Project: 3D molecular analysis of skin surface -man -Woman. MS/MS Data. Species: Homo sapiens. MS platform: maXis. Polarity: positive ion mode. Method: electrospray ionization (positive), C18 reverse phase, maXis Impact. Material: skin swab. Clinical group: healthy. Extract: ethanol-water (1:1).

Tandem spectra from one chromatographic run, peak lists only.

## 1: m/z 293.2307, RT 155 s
115.0404 113
116.0694 118
121.8577 113
129.0792 118
142.1230 189
152.0643 105
160.1336 999
176.0329 122
185.8888 108
187.0815 105
233.1182 108
234.0580 105
243.0976 135
250.0880 120

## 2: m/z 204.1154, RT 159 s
75.9127 190
100.9341 130
142.1196 149
143.0344 171
158.1188 999
159.1235 138
163.0207 179
170.0204 198
186.1276 190
187.1171 138
191.0741 224

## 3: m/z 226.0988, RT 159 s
93.9923 267
113.9651 267
119.0469 285
121.1076 279
139.0405 290
145.9311 273
185.9892 279
187.9865 320
191.1016 494
193.1234 325
200.0090 285
207.1354 325
217.1402 320
226.1012 999

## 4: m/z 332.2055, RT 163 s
115.0404 146
132.1014 325
139.0405 146
144.0582 149
173.1272 999
201.1227 650
202.1268 208
237.0930 173
239.1483 146
245.1854 197
246.1883 179
247.0508 157
272.1722 173
302.1515 149

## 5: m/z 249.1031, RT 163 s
116.0608 565
122.9475 565
140.0631 605
141.0824 854
147.0462 710
157.0592 657
159.0858 618
161.0622 605
175.0415 565
189.0548 999
201.0657 710
217.1519 815
232.1013 657
247.0982 565

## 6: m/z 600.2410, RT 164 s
120.0848 235
129.1040 226
181.0543 217
211.1356 226
249.1141 999
251.1212 244
260.8509 221
267.1237 660
270.0783 221
391.1376 221
395.0160 226
435.1592 235
568.8550 258
579.4214 325

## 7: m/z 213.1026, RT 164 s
97.0006 358
98.0441 477
123.0844 339
125.9859 431
126.0606 394
167.0648 183
170.0125 275
172.1312 376
173.0201 449
195.1196 999
211.0633 440
211.0961 302
211.1334 458
213.1064 440

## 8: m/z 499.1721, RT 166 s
129.1007 613
181.0506 999
188.7923 568
204.8419 817
267.1542 579
305.1546 692
309.0955 579
309.6800 590
325.0938 636
325.7077 590
421.6782 579
439.5207 692
460.3508 545
461.4787 692

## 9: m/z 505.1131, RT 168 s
94.0406 730
133.0845 840
137.0811 888
168.1031 872
212.1056 808
283.0876 730
327.0957 856
403.0502 824
447.2773 730
457.4097 999
468.4779 872
487.2657 730
492.6882 872
502.7841 999

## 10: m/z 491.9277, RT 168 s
182.0534 684
256.1638 643
279.1390 999
295.1499 766
315.1561 643
372.1559 657
413.7272 862
420.0251 657
420.2249 684
423.1263 725
439.1790 793
459.4336 698
473.4010 711
489.1564 972

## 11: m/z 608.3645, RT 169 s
133.0876 743
137.0625 717
196.1692 666
231.1293 640
279.1570 781
337.0790 692
479.1379 705
488.4392 692
490.1427 666
492.5998 705
563.1929 794
591.3570 999
605.2153 756
606.2258 973

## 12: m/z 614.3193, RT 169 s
227.1028 514
267.1529 603
299.0327 623
355.1332 504
407.1877 603
419.1282 999
442.2285 584
496.6982 613
526.5337 643
567.2001 514
584.9774 603
610.7209 702
610.8881 554
611.5966 593

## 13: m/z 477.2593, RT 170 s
175.0732 327
181.0522 616
238.0020 390
267.1500 628
298.1499 327
388.1682 396
398.0637 346
413.2294 377
430.6505 371
435.4750 371
463.2719 358
475.1176 955
475.1542 722
475.3240 999

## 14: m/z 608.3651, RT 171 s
133.0845 564
163.0814 368
166.0914 355
202.0150 331
266.1779 313
367.1703 398
488.2191 386
504.3065 319
545.4824 313
559.2184 319
587.2801 319
591.3554 999
592.3595 533
605.2138 484

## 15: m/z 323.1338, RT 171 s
111.0816 344
151.0745 344
160.1408 317
181.0463 344
202.0574 304
215.1420 331
229.0180 297
264.1687 317
265.1400 297
276.0964 297
281.0520 412
283.2615 297
285.2729 999
290.0912 297

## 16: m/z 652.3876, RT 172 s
132.0741 182
191.0770 185
232.9209 192
368.0938 168
418.2080 175
419.1323 175
437.2210 185
443.1288 220
493.1168 168
589.3318 192
591.2755 168
635.3903 999
635.4527 172
649.6425 220

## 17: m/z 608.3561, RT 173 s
261.0376 796
323.1467 745
336.2028 813
367.1438 796
385.0887 813
433.1360 762
436.1148 813
438.1661 881
496.5342 796
594.2941 898
605.2352 999
605.3356 813
605.6758 779
606.8518 847

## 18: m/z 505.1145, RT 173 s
121.1012 557
176.0992 557
209.1505 999
213.1882 604
296.1425 836
302.7819 639
316.8409 674
336.1885 569
427.2671 848
432.7679 593
458.8796 616
467.9916 732
482.3192 709
498.5099 755

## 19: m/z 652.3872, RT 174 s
141.0968 371
212.9848 487
329.1146 405
331.0887 413
354.0768 528
368.2202 396
370.2392 380
399.2203 454
485.3005 421
574.2510 429
608.5350 388
616.9832 438
635.3839 999
650.1554 454

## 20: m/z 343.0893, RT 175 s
140.0491 191
153.0540 184
181.0497 999
182.0523 212
185.1679 170
197.9459 117
199.0637 172
213.1568 126
296.0951 130
325.0937 304
326.0924 199
340.1919 126
340.6791 119
341.1901 251

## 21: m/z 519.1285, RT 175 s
112.0865 772
134.0482 742
181.0506 832
189.0906 772
277.1428 742
283.1044 787
331.1682 772
337.1303 712
360.0027 999
423.2902 742
516.0927 969
517.0913 984
517.2416 772
517.2984 999

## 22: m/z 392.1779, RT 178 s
106.0332 447
133.0317 580
137.0624 571
189.0932 495
193.0862 599
233.1091 476
260.1485 999
261.0825 580
273.1055 514
295.0541 466
321.1697 466
338.6555 447
357.1553 476
359.1949 533

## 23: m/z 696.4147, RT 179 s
134.0850 237
179.0717 273
231.0718 263
269.0525 232
280.2286 268
290.0946 247
318.1170 263
355.1781 283
430.1755 252
456.2568 252
526.3265 242
679.4080 999
680.4297 237
693.7122 324

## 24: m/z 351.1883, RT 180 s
121.0660 373
166.0889 373
203.7810 450
210.1157 999
265.1627 443
277.0999 401
291.0648 373
293.0986 387
308.2564 352
310.0794 746
329.6920 408
331.1208 661
340.2074 373
349.1619 556

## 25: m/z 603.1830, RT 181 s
181.0531 808
187.0818 808
227.0420 749
375.1216 910
390.7247 999
401.1665 808
401.2343 778
435.1386 734
462.7580 705
510.5107 866
571.7637 881
599.7252 778
600.8221 719
601.3394 778

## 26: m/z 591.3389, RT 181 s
133.0879 999
138.0708 500
177.1137 686
211.0952 457
221.1388 770
238.1401 457
253.1532 423
258.0527 457
265.1724 516
266.1700 508
267.1545 618
268.1719 440
568.3286 432
583.3036 525

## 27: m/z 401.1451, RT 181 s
107.0499 394
210.0729 350
213.0659 365
227.1740 408
241.0757 460
254.1008 394
291.1040 357
313.1075 379
333.0974 452
352.1169 408
355.1069 408
383.1458 999
384.1572 372
399.1977 525

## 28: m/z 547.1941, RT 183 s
97.0654 234
115.0576 230
133.0868 217
164.9854 230
267.1555 383
277.9514 204
285.1285 999
286.1375 323
319.0975 217
330.1620 204
377.2097 225
457.3118 264
530.2298 234
544.0428 234

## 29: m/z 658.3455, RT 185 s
99.8792 888
141.0516 714
142.9916 825
210.0728 714
219.1093 714
267.0947 698
311.1315 714
326.1927 761
341.1539 745
427.7108 793
539.4939 999
578.2198 888
634.2990 730
637.2645 745

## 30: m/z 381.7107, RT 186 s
144.0740 344
188.1066 554
220.1977 358
221.1427 614
243.1472 351
248.1397 999
325.1585 472
371.2023 574
371.2356 371
373.2125 938
373.2503 385
374.2146 378
379.1446 425
379.1962 533

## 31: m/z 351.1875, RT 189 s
134.0942 286
144.0812 312
166.0863 317
177.1118 281
188.1012 281
199.1221 270
243.1504 359
256.0936 291
329.6832 286
340.2056 999
340.7134 494
341.2143 286
349.1673 380
351.1823 411

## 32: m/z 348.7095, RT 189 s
133.0886 437
143.0630 331
144.0766 301
155.1002 271
166.0863 236
221.1348 316
286.2267 246
303.0967 271
310.0830 467
329.2008 256
331.3237 422
333.1119 276
340.2077 999
340.7102 246

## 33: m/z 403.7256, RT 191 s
133.0859 635
221.1378 494
243.1442 461
373.2136 510
384.2365 657
384.7424 527
392.7450 396
393.2461 391
395.2256 999
395.7307 765
401.1203 554
401.1589 396
401.2582 494
402.1147 451

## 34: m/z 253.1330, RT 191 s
81.0475 833
101.0481 772
169.0643 636
169.1212 666
172.1131 696
183.1397 787
191.1429 833
193.1539 742
197.1375 711
211.1097 999
219.1047 726
234.0368 696
235.1327 787
235.9648 787

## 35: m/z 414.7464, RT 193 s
133.0843 406
188.0984 258
210.1219 402
221.1363 385
232.1249 394
240.1281 258
254.1382 652
305.0052 262
336.0713 258
381.2010 241
392.1814 300
406.2486 999
406.7535 390
407.2478 436

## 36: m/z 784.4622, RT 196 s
129.1041 639
152.9909 759
182.9916 812
205.0928 639
307.1429 666
359.2290 706
430.1138 693
502.2755 666
519.1803 773
549.1438 759
595.3715 733
675.9026 679
767.4705 999
768.4591 919

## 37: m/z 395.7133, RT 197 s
132.0786 500
146.0971 605
166.0915 566
177.1119 701
187.0927 500
188.1055 980
210.1201 913
221.1319 605
232.1300 999
243.1550 557
379.1641 518
382.0992 528
385.2354 759
393.1898 980

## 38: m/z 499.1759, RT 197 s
138.0053 656
193.1511 731
295.0849 686
327.2504 656
337.1740 686
447.7530 716
458.2229 850
459.7642 731
460.2754 984
471.7441 716
496.1839 760
496.5918 909
496.6938 686
496.9333 999

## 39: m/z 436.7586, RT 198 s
145.0502 585
177.1121 707
210.1085 845
232.1298 495
244.1505 512
265.1605 999
276.1564 690
298.1669 536
388.2503 504
403.1978 544
428.2596 755
428.7709 585
433.3636 747
435.1832 650

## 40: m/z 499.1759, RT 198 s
106.0741 656
122.0973 628
144.0477 728
151.0354 899
180.0744 628
227.0930 642
233.0756 714
291.0919 628
302.0651 628
404.9299 628
440.1217 714
441.1577 685
496.4231 699
497.1908 999

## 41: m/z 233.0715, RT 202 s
107.0706 525
114.0714 436
115.0042 487
128.0481 641
162.9901 525
175.1523 999
181.9675 525
185.0731 474
186.0761 448
190.0495 436
190.1291 653
192.9833 679
202.0972 589
207.0898 576

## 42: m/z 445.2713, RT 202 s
133.0885 164
233.0809 128
265.1641 134
274.1852 102
276.1579 102
428.2602 302
428.7573 119
436.7737 482
437.2767 306
439.2491 999
439.7519 320
440.2565 148
443.1608 164
443.1997 209

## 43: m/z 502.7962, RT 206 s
133.0866 999
166.0944 406
177.1099 580
210.1162 786
230.1483 490
276.1591 825
472.2924 593
494.2968 670
494.8016 593
495.8068 677
499.7734 632
500.1906 535
500.2943 419
501.1751 477

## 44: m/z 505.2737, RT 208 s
133.0879 413
166.0923 331
177.1278 307
210.1165 504
265.1609 351
276.1573 543
298.1635 312
309.1906 307
320.1817 456
472.2869 480
501.4017 336
502.2541 466
502.8146 793
503.3106 999

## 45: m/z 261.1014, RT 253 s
124.1398 710
151.0501 799
177.8250 222
182.1285 910
200.9473 621
213.0746 888
217.1520 244
219.0977 977
221.1260 400
223.0566 621
226.7962 977
232.1591 843
257.0340 843
259.1696 999

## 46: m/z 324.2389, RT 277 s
124.1241 796
143.0938 864
161.1026 948
179.0263 745
211.0834 813
227.1618 745
234.0730 762
239.0928 745
263.0442 864
267.2719 999
279.1567 813
285.2784 864
286.2870 745
307.0868 813

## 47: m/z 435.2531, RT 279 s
107.0848 337
124.0798 331
145.0093 308
146.0921 308
147.0220 256
177.1196 407
263.1507 290
296.2069 296
343.2046 267
375.1772 250
376.8692 279
387.2116 331
433.2200 401
433.2510 999

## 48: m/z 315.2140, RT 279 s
108.9670 762
149.0608 728
153.0769 813
207.0207 931
212.0328 999
221.0547 762
227.0838 677
253.0010 762
268.1162 914
276.2318 694
295.1153 711
298.9635 745
299.8347 762
313.2692 948

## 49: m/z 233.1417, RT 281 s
82.9141 649
113.9650 782
128.9525 749
146.9762 616
161.9803 633
175.0704 999
189.0329 782
191.1258 999
200.1271 816
201.0826 732
207.1439 899
216.1559 633
220.0942 849
231.1019 699

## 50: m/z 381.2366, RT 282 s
147.1186 762
162.0512 813
177.0932 745
177.1647 796
200.1271 999
283.1777 965
297.1942 610
303.7621 711
321.2337 627
325.1547 627
351.8404 796
362.2032 711
365.2318 627
379.2108 677

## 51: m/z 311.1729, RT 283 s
108.0839 999
147.0848 741
155.1050 661
185.1189 435
225.1627 435
235.1582 500
239.2560 548
249.1667 531
257.1519 789
268.9708 693
273.1777 676
302.8644 628
309.1618 676
309.1898 644

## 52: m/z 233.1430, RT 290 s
128.1043 852
133.1028 786
142.0579 901
142.9844 884
144.0524 753
144.1050 966
145.0957 819
171.1405 639
177.0058 622
178.0930 704
180.0904 999
204.0765 786
229.0253 819
231.1352 704

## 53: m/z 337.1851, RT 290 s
141.0705 209
149.0147 229
173.0253 270
205.1867 214
206.0799 204
225.0493 209
253.0581 290
275.1581 510
279.1202 265
280.2418 204
293.1939 214
301.1733 219
335.1762 341
335.2196 999

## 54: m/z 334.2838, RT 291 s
117.0750 141
120.0631 159
143.1083 153
206.9752 141
246.9353 147
257.1265 144
268.2677 156
278.3065 156
280.2676 210
281.2549 156
298.2806 159
316.1149 153
316.1644 162
316.2870 999

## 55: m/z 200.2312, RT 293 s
102.9050 714
114.0926 836
134.9922 591
147.0922 999
151.0823 653
155.1027 408
158.0035 856
182.9621 653
198.1251 735

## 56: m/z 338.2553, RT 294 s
134.1126 634
142.1219 729
156.8448 714
174.1790 999
183.8432 634
188.9591 698
200.0793 793
206.1342 634
236.2551 745
245.1279 666
298.9362 634
316.1253 729
318.1986 619
321.2623 745

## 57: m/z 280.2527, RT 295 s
91.0560 861
93.0550 793
118.9883 810
120.0783 706
185.0540 913
221.0016 672
233.1425 896
237.0909 655
245.1933 879
248.2315 689
250.2485 637
265.0687 741
278.1664 620
278.2466 999

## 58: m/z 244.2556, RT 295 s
103.0503 876
105.0171 771
114.9977 999
153.0573 666
165.1259 578
180.1198 929
188.9782 754
189.0056 999
194.2256 561
208.1678 841
217.0991 771
225.0195 578
226.9640 754
228.2399 789

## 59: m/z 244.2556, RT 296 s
110.9264 736
163.0052 736
171.0260 719
172.0503 701
182.8300 701
200.0877 754
201.1899 456
206.0628 999
207.1354 701
223.1368 754
234.1493 158
234.7526 333
235.9555 456
242.2915 596

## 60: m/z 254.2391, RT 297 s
96.1070 999
103.0807 769
123.1087 630
135.0823 615
160.1393 953
163.0814 615
166.9748 769
178.9386 769
185.0432 722
187.1798 722
193.9955 846
204.0851 769
219.1742 630
224.2348 784

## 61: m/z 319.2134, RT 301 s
139.9336 309
144.0596 279
151.0916 218
156.1129 212
182.0827 327
207.0065 303
222.1568 272
228.1016 279
268.1294 327
275.0392 303
280.2585 230
291.1903 230
317.2027 303
319.2171 999

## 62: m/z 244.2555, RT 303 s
107.0849 285
130.0169 785
144.1720 625
151.0036 821
155.0580 803
158.9579 875
163.8241 839
167.9999 999
180.8550 642
205.0471 821
209.1164 946
218.1942 660
242.0995 803
242.2884 500

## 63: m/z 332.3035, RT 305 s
107.0685 257
110.0605 588
114.0969 303
122.9344 291
151.1211 251
186.0625 285
193.0876 251
219.0653 240
219.0918 245
247.9872 251
294.2785 999
295.1707 251
313.2907 337
316.2864 531

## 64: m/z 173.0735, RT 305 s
111.1383 795
112.0043 795
115.0341 962
131.9986 684
132.0146 629
134.1081 629
137.9682 999
149.8492 740
158.1161 851
171.1407 240

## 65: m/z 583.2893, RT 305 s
102.0710 813
144.0693 771
146.0923 785
233.1335 699
243.1626 728
249.1104 670
251.1530 685
265.1531 771
430.7992 728
440.1053 756
525.2925 699
538.9028 728
580.3682 842
581.2953 999

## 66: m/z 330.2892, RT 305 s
106.8750 323
129.0679 279
137.0648 433
151.0061 323
171.1068 316
195.0281 470
211.2110 382
264.7126 367
265.2193 367
292.1932 330
294.2769 999
295.2787 514
312.2859 521
323.6962 294

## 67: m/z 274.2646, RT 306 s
118.9992 282
144.1051 302
172.0322 228
179.0612 422
213.7579 188
226.2542 362
228.2581 268
238.2508 463
240.2485 201
256.2635 999
257.2606 235
272.2906 282

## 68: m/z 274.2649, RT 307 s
125.1106 174
136.9297 221
149.0221 255
173.9218 162
175.1206 179
184.2158 204
196.9643 179
211.2051 191
212.2389 196
222.1036 213
224.2352 166
256.2631 999
257.2706 234
258.2702 213

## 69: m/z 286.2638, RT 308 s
109.1063 173
136.0462 160
163.1450 191
194.0000 204
228.1469 195
230.2226 218
231.0628 191
241.1067 195
265.2535 173
268.1817 191
268.2643 999
269.2648 173
280.2953 178
284.1600 231

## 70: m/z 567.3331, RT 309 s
124.0800 237
146.0923 219
155.0903 219
157.0892 224
209.0675 219
220.0679 219
454.2443 219
522.7231 324
564.3788 397
565.2863 251
565.3277 634
565.3632 999
565.5992 278
567.3382 479

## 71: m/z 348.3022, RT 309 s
105.0702 272
120.0653 267
220.1003 225
227.0601 194
255.1074 277
259.0607 277
273.1779 204
276.2586 246
277.0960 303
300.6730 246
321.0164 214
330.3053 999
333.2245 209
346.2564 199

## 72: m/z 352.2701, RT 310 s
135.0014 745
135.1177 799
137.1067 672
161.0598 745
195.1169 872
222.0146 818
263.1671 763
274.9701 927
293.1668 618
306.1497 927
332.3061 872
350.1145 708
350.2188 672
350.2709 999

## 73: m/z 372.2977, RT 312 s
93.0714 198
207.0840 235
253.2157 801
254.2228 576
254.2475 562
267.0391 198
279.1980 226
310.2008 207
313.2123 999
314.2090 221
314.2389 258
369.3204 203
370.1660 212
370.2311 244

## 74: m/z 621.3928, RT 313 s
121.0726 761
128.0863 701
144.0454 630
195.0670 666
199.1207 951
222.1036 583
227.1440 571
340.3753 726
389.2549 618
584.3230 571
587.0344 571
598.8240 559
619.3144 713
619.3787 999

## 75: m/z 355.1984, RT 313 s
142.0319 281
143.0726 274
150.0977 310
227.0601 331
243.9081 310
262.8928 317
271.9229 302
293.2009 267
295.1293 302
297.0710 366
309.1586 401
353.2693 338
353.3010 999
355.2024 500

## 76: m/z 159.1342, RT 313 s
98.9863 453
112.0274 999
139.0687 175
146.0856 402
149.0706 330
157.0468 360
157.1241 463
159.1361 494

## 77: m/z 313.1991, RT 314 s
109.1064 500
143.0726 688
155.1820 540
173.0647 513
189.1398 756
193.1539 513
199.1404 567
221.0254 567
232.9755 513
233.8694 729
254.1453 716
265.0818 999
291.0174 621
311.1493 513

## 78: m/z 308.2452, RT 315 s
105.0682 521
116.9695 647
120.9653 521
123.0447 549
133.0914 633
135.1263 732
176.0250 999
187.1553 732
243.0014 591
248.1313 605
291.1768 563
297.1566 577
306.1671 535
306.1984 535

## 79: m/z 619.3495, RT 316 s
133.0891 525
243.1441 567
268.2599 762
320.1754 567
365.2320 711
506.2077 618
531.2336 535
572.5417 680
588.9597 803
599.3417 525
612.6846 721
616.3796 556
617.3560 999
617.6392 608

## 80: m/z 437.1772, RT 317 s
117.0706 624
306.0276 593
307.1531 749
345.1277 609
356.2401 609
364.0841 593
373.1198 624
375.1753 687
391.2477 578
393.2026 999
413.8482 609
435.1342 562
435.1964 640
435.2820 968

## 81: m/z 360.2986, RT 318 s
109.1000 447
113.0957 429
116.0586 465
203.0685 359
233.0603 377
235.1582 368
241.2125 999
242.2184 421
251.1401 333
265.1107 368
265.3084 447
316.1571 491
319.7445 482
343.2521 359

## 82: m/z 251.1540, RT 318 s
142.0223 154
193.1122 229
205.1496 249
209.2199 199
211.0604 144
214.1593 363
217.1929 199
219.1770 259
222.8752 253
224.1486 239
236.2214 229
239.7488 164
248.1186 139
249.1464 999

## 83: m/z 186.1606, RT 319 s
116.9630 799
142.1243 690
145.9792 763
149.0609 472
156.1477 709
157.1390 491
163.9364 927
167.1034 817
167.1497 908
168.0824 999
169.1082 345
171.0130 799
171.1015 872
175.0023 963

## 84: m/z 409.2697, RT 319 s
121.1032 883
158.1560 608
167.1111 608
177.0429 739
238.0571 709
286.1559 984
306.6826 782
314.0694 999
317.1274 883
329.2512 898
345.1462 782
349.0316 825
361.2585 782
407.2367 927

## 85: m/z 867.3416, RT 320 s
289.1261 147
306.0801 132
309.1900 179
361.3744 159
368.2503 135
437.1867 188
449.2701 132
453.1698 999
453.2480 162
454.1730 376
455.1724 500
456.2356 150
781.4218 135
799.4989 144

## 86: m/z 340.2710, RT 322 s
134.9297 517
135.0060 999
159.1160 678
162.0564 785
183.1720 678
195.1058 500
221.0372 696
225.1329 535
227.1320 678
250.9447 428
267.0618 820
278.9973 981
297.1703 731
338.2381 838

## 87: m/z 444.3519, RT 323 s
191.0741 699
193.1649 574
289.1700 649
289.8642 711
321.6620 687
325.2736 974
332.0811 599
363.1204 787
389.1566 711
397.1826 674
408.2604 711
421.2411 574
441.2580 662
442.3686 999

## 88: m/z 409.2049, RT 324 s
131.0468 644
194.1563 670
227.1260 591
274.9733 709
288.6897 605
291.1565 683
323.2308 709
341.0952 775
363.1736 775
365.1863 683
369.1826 631
394.2650 605
402.2753 644
407.2444 999

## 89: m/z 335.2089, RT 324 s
107.0890 947
111.9916 999
158.0885 672
198.9887 603
209.1135 758
233.2215 895
237.1461 775
237.7625 637
242.0779 723
299.2495 740
319.1223 826
319.2147 792
333.1664 689
333.2085 723

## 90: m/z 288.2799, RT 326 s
109.0980 227
146.1187 267
159.0783 252
195.1503 262
219.1094 278
230.8903 212
240.2730 222
249.1667 282
264.1235 207
268.2664 247
270.2804 999
271.2805 217
273.2206 358
285.0596 202

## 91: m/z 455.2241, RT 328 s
143.0892 765
151.0427 811
212.9323 687
275.9510 702
283.0138 656
312.2805 828
336.1114 702
361.1739 828
366.9301 671
376.7961 999
377.1168 702
397.2698 734
408.1640 984
427.2295 984
